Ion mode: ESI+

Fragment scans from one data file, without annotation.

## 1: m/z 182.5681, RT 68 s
62.0191 | 386
79.0216 | 768
98.9843 | 276
113.9634 | 181
113.9883 | 447
122.9937 | 934
131.9747 | 176
143.9901 | 999
148.9559 | 286
166.9659 | 508

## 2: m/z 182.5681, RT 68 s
79.0216 | 712
113.9889 | 357
122.9935 | 940
143.9903 | 999
166.9657 | 371

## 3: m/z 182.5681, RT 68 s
122.9936 | 999
143.9902 | 729

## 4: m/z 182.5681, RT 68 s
79.0217 | 764
98.9843 | 624
122.9937 | 867
143.9907 | 999

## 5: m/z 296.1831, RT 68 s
295.1455 | 7
295.1802 | 999
295.2077 | 7
295.2149 | 7
296.1831 | 213

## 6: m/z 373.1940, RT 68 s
81.0702 | 24
168.0804 | 13
277.1698 | 67
295.1803 | 999

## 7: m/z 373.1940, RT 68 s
81.0702 | 24
130.0650 | 11
277.1697 | 51
295.1802 | 999

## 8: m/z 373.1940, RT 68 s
81.0702 | 17
277.1697 | 45
295.1802 | 999

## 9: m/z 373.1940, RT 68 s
79.0548 | 11
81.0704 | 21
277.1696 | 64
295.1803 | 999

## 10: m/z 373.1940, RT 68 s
81.0702 | 20
130.0652 | 13
277.1695 | 56
295.1802 | 999

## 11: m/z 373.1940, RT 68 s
81.0702 | 24
277.1699 | 58
295.1802 | 999

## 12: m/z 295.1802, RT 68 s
295.1455 | 7
295.1802 | 999
295.2077 | 7
295.2149 | 7

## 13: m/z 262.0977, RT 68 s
262.0977 | 999

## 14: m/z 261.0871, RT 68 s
176.0088 | 999
177.0064 | 184
179.0171 | 144
183.9949 | 148
184.9942 | 51
191.9776 | 74
197.0394 | 48
219.0102 | 93
219.9726 | 50
221.0058 | 61
223.9435 | 50
228.9651 | 64
240.9875 | 357
242.9831 | 35
247.0050 | 64
256.9599 | 544
257.9619 | 39
258.9560 | 52

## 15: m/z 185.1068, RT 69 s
185.1068 | 999

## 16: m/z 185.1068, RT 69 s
61.0111 | 85
62.0190 | 349
62.9904 | 175
78.0137 | 497
79.0215 | 787
81.0173 | 113
114.9859 | 132
115.9836 | 87
123.9911 | 388
124.9905 | 494
144.9876 | 204
145.9856 | 424
150.9507 | 162
153.9590 | 229
154.9927 | 360
168.9613 | 349
170.9585 | 101
185.1068 | 999

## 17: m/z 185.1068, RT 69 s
61.0112 | 109
62.0190 | 423
62.9904 | 180
78.0137 | 526
79.0215 | 999
81.0173 | 136
114.9858 | 201
123.9911 | 480
124.9907 | 598
144.9875 | 244
145.9856 | 503
146.9819 | 106
150.9507 | 207
153.9589 | 229
154.9928 | 370
168.9613 | 403
170.9588 | 114
185.1068 | 786

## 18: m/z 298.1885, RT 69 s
295.1801 | 999
296.1831 | 205

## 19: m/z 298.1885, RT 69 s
61.0114 | 12
79.0217 | 10
80.0581 | 11
81.0702 | 19
82.0736 | 21
131.0685 | 12
169.0843 | 9
178.9455 | 12
192.9620 | 62
193.9702 | 30
196.9568 | 12
237.1347 | 10
237.9598 | 36
278.1729 | 24
280.1796 | 72
298.1896 | 999

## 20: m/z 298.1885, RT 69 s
61.0112 | 26
79.0215 | 27
81.0702 | 31
82.0735 | 21
134.9556 | 21
152.9662 | 18
192.9620 | 125
193.9702 | 45
196.9563 | 24
237.9599 | 86
252.9644 | 20
278.1728 | 19
280.1799 | 69
298.1894 | 999

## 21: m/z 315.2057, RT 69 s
315.2057 | 999

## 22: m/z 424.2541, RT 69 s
301.1049 | 473
424.2541 | 999

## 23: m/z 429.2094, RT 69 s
429.2089 | 999

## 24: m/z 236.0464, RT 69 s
56.9655 | 50
79.0218 | 999
92.0290 | 46
133.0648 | 44
134.9787 | 110
135.0803 | 41
143.0273 | 91
145.0651 | 59
152.9892 | 146
158.0325 | 166
158.1544 | 55
163.0757 | 70
167.0378 | 165
207.0331 | 103
225.0438 | 339

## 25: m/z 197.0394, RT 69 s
194.0428 | 150
197.0394 | 999

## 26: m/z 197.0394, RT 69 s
76.9988 | 11
79.0218 | 89
86.0040 | 30
95.0093 | 19
97.9943 | 25
107.0000 | 138
107.9978 | 14
116.0052 | 999
117.0029 | 94
125.0106 | 182
126.0081 | 16
134.9789 | 14
137.0017 | 155
137.9993 | 23
146.0070 | 449
147.0048 | 69
152.9890 | 14
163.0754 | 13

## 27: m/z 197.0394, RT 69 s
76.9988 | 14
79.0218 | 83
86.0040 | 28
95.0093 | 18
97.9943 | 28
107.0000 | 136
107.9981 | 17
116.0053 | 999
117.0029 | 99
125.0106 | 192
126.0085 | 13
134.9788 | 16
137.0017 | 200
137.9995 | 26
143.0273 | 11
146.0070 | 549
147.0049 | 105
152.9890 | 16

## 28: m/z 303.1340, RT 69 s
282.0002 | 139
283.0081 | 261
303.1340 | 999

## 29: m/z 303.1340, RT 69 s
61.0114 | 379
62.0192 | 989
63.0225 | 264
64.0149 | 172
79.0217 | 126
165.0070 | 550
179.9542 | 132
183.0176 | 155
195.0918 | 999
207.0918 | 147
223.9436 | 462
224.9119 | 224
224.9459 | 893
225.0096 | 411
225.9408 | 196
242.9567 | 172
285.1234 | 834
303.1342 | 854

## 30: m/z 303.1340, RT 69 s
61.0115 | 339
62.0192 | 999
63.0225 | 199
64.0149 | 153
71.9299 | 134
151.9593 | 105
165.0070 | 430
179.9538 | 129
183.0174 | 134
195.0916 | 510
223.9435 | 631
224.9120 | 303
224.9457 | 770
225.0102 | 325
225.9390 | 199
242.9565 | 165
285.1236 | 499
303.1339 | 543

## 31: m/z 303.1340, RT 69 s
61.0114 | 415
62.0192 | 999
63.0224 | 265
64.0149 | 157
71.9299 | 127
137.0124 | 103
165.0068 | 481
179.9533 | 129
183.0174 | 132
195.0916 | 816
223.9435 | 572
224.9110 | 193
224.9454 | 809
225.0096 | 351
241.9540 | 138
242.9561 | 144
285.1236 | 533
303.1337 | 639

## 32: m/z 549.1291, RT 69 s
441.1329 | 999
549.1291 | 847

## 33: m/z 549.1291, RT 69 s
85.0288 | 979
287.0555 | 892
361.0227 | 999

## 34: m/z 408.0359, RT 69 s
233.0499 | 999
234.0478 | 114
236.0464 | 464
408.0359 | 758

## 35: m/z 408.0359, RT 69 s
92.0292 | 62
150.9506 | 61
197.9978 | 74
208.9894 | 66
210.9877 | 114
227.0005 | 65
282.0008 | 999
299.0042 | 70
300.0127 | 227

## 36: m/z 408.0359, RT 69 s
91.0546 | 156
197.9969 | 93
282.0006 | 999
300.0112 | 127

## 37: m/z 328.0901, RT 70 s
328.0901 | 999

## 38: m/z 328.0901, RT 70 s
289.0833 | 999

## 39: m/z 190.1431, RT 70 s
190.1431 | 999

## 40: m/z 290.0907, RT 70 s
91.0545 | 999
92.0268 | 276

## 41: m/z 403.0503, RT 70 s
91.0543 | 292
234.9902 | 381
325.0363 | 999

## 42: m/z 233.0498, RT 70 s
62.0191 | 33
91.0545 | 999
92.0578 | 82
98.9755 | 98
116.9858 | 38
176.9892 | 320
180.9844 | 29
194.9997 | 420
213.0106 | 27

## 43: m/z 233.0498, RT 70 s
62.0191 | 38
91.0546 | 999
92.0280 | 63
92.0578 | 49
98.9755 | 91
116.9859 | 49
150.9510 | 34
168.9615 | 48
176.9893 | 323
180.9848 | 37
194.9997 | 374

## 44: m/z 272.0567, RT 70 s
62.0191 | 19
79.0217 | 22
88.9527 | 15
91.0546 | 999
92.0270 | 29
92.0578 | 87
98.9755 | 107
116.9859 | 54
134.9964 | 22
149.9641 | 41
176.9892 | 300
193.9539 | 50
194.0428 | 122
194.9999 | 320
211.9647 | 39
213.0097 | 28
237.0103 | 239

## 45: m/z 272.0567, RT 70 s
79.0217 | 21
91.0546 | 999
92.0280 | 36
92.0579 | 62
98.9756 | 99
116.9859 | 59
149.9639 | 30
176.9893 | 279
193.9541 | 48
194.0426 | 130
194.9998 | 378
211.9649 | 47
213.0106 | 26
237.0103 | 208

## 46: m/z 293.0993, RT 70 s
91.0546 | 197
92.0283 | 149
293.0996 | 999

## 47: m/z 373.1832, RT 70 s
233.0499 | 999
234.0477 | 96
235.0466 | 21
236.0464 | 76
272.0569 | 751
273.0550 | 102
274.0543 | 23
288.1446 | 223
289.1483 | 32
293.1001 | 519
294.1028 | 80
373.1832 | 151

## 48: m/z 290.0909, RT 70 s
175.9833 | 27
175.9927 | 23
176.9899 | 128
180.9840 | 32
194.0429 | 132
197.0395 | 145
218.0161 | 166
233.0499 | 999
234.0477 | 97
235.0466 | 21
236.0464 | 77
237.0104 | 107
241.0356 | 31
272.0569 | 759
273.0550 | 103
274.0543 | 23
288.1446 | 225
290.0909 | 286

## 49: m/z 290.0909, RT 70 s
91.0546 | 999
92.0579 | 75
290.0909 | 64

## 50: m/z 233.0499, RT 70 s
79.0217 | 12
91.0546 | 999
92.0579 | 72
98.9756 | 94
116.9858 | 52
134.9964 | 14
176.9894 | 316
194.0431 | 13
194.9999 | 399
196.0034 | 16
213.0106 | 33
218.0161 | 14

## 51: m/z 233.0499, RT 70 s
56.9656 | 14
62.0192 | 22
79.0218 | 29
84.9601 | 15
91.0546 | 999
92.0266 | 20
92.0580 | 64
98.9754 | 90
116.9858 | 57
134.9967 | 19
150.9513 | 15
176.9893 | 318
194.0428 | 14
195.0000 | 405
196.0027 | 15
213.0103 | 30
218.0162 | 15

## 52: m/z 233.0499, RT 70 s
62.0191 | 30
79.0217 | 33
84.9602 | 23
91.0546 | 999
92.0579 | 59
98.9755 | 120
116.9860 | 60
134.9967 | 24
150.9510 | 19
154.9472 | 23
176.9893 | 308
180.9847 | 18
194.9998 | 387
196.0027 | 25
213.0109 | 32

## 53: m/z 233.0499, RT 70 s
62.0191 | 52
79.0218 | 48
91.0546 | 999
92.0580 | 66
98.9755 | 60
116.9859 | 54
150.9514 | 48
176.9893 | 294
180.9843 | 74
194.9999 | 361

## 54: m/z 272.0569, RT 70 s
79.0216 | 11
91.0546 | 999
92.0288 | 13
92.0579 | 59
98.9755 | 98
116.9859 | 61
134.9966 | 22
149.9639 | 13
176.9893 | 260
193.9534 | 28
194.0432 | 150
194.9999 | 363
196.0022 | 20
211.9642 | 21
213.0107 | 24
237.0105 | 218
238.0139 | 12
255.0033 | 11

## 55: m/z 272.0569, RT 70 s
62.0191 | 30
79.0216 | 45
88.9529 | 26
91.0546 | 999
92.0577 | 65
98.9755 | 88
103.9218 | 31
116.9858 | 47
149.9639 | 45
176.9892 | 264
193.9529 | 76
194.0431 | 179
195.0000 | 333
211.9637 | 69
213.0111 | 29
237.0102 | 257

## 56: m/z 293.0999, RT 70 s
175.9833 | 27
176.9899 | 128
180.9840 | 32
194.0429 | 132
197.0395 | 145
218.0161 | 166
233.0499 | 999
234.0477 | 97
236.0464 | 77
237.0104 | 107
272.0569 | 759
273.0550 | 103
274.0543 | 23
288.1446 | 225
289.1483 | 32
290.0909 | 286
291.0940 | 28
293.0999 | 505

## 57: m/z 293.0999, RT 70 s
79.0216 | 116
91.0546 | 414
92.0273 | 110
195.0003 | 82
293.0992 | 999

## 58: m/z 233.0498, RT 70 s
62.0191 | 41
79.0217 | 57
91.0546 | 999
92.0579 | 63
98.9755 | 86
116.9859 | 50
176.9893 | 274
180.9842 | 35
194.9997 | 359

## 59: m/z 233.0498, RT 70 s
61.0113 | 57
62.0191 | 58
79.0218 | 96
84.9602 | 56
91.0546 | 999
92.0278 | 54
92.0580 | 65
98.9755 | 104
116.9859 | 75
150.9513 | 54
168.9615 | 71
176.9895 | 217
180.9850 | 54
194.9998 | 345
223.9438 | 50

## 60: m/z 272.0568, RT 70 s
79.0217 | 45
91.0546 | 999
92.0579 | 55
98.9754 | 122
116.9857 | 49
149.9639 | 49
176.9890 | 307
193.9534 | 94
194.0426 | 131
194.9998 | 329
211.9641 | 92
237.0110 | 206

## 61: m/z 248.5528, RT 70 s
248.5528 | 999

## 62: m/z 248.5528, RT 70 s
79.0217 | 999
98.9757 | 123
159.0074 | 63
187.0016 | 164
187.9605 | 127
188.9247 | 223
188.9966 | 140
214.0390 | 91
219.0177 | 69
219.0533 | 66
237.0287 | 89

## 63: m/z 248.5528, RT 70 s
79.0217 | 999
98.9756 | 134
159.0070 | 76
185.9644 | 71
187.0014 | 185
187.9606 | 111
188.9249 | 214
188.9977 | 103
214.0392 | 125
219.0177 | 83

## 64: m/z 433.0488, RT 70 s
319.1500 | 847
320.1535 | 125
324.1054 | 841
325.1078 | 126
386.1443 | 418
433.0493 | 999

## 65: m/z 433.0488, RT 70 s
191.9535 | 999
209.9641 | 464
293.9862 | 398
433.0483 | 941

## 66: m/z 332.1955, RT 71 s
231.1120 | 999
232.1155 | 132
332.1956 | 676

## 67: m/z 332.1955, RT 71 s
85.0763 | 176
177.0540 | 408
248.1272 | 120
332.1963 | 999

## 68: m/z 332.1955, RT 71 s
85.0763 | 112
145.0282 | 128
177.0542 | 276
248.1276 | 129
332.1954 | 999

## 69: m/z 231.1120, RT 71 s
231.1120 | 999

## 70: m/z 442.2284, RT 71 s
300.0967 | 514
442.2284 | 999

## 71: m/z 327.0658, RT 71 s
262.0524 | 206
327.0662 | 999

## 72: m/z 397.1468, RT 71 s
92.0282 | 245
397.1468 | 999

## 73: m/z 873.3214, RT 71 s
873.3211 | 999

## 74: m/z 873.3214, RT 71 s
81.0703 | 17
277.1696 | 48
295.1802 | 999
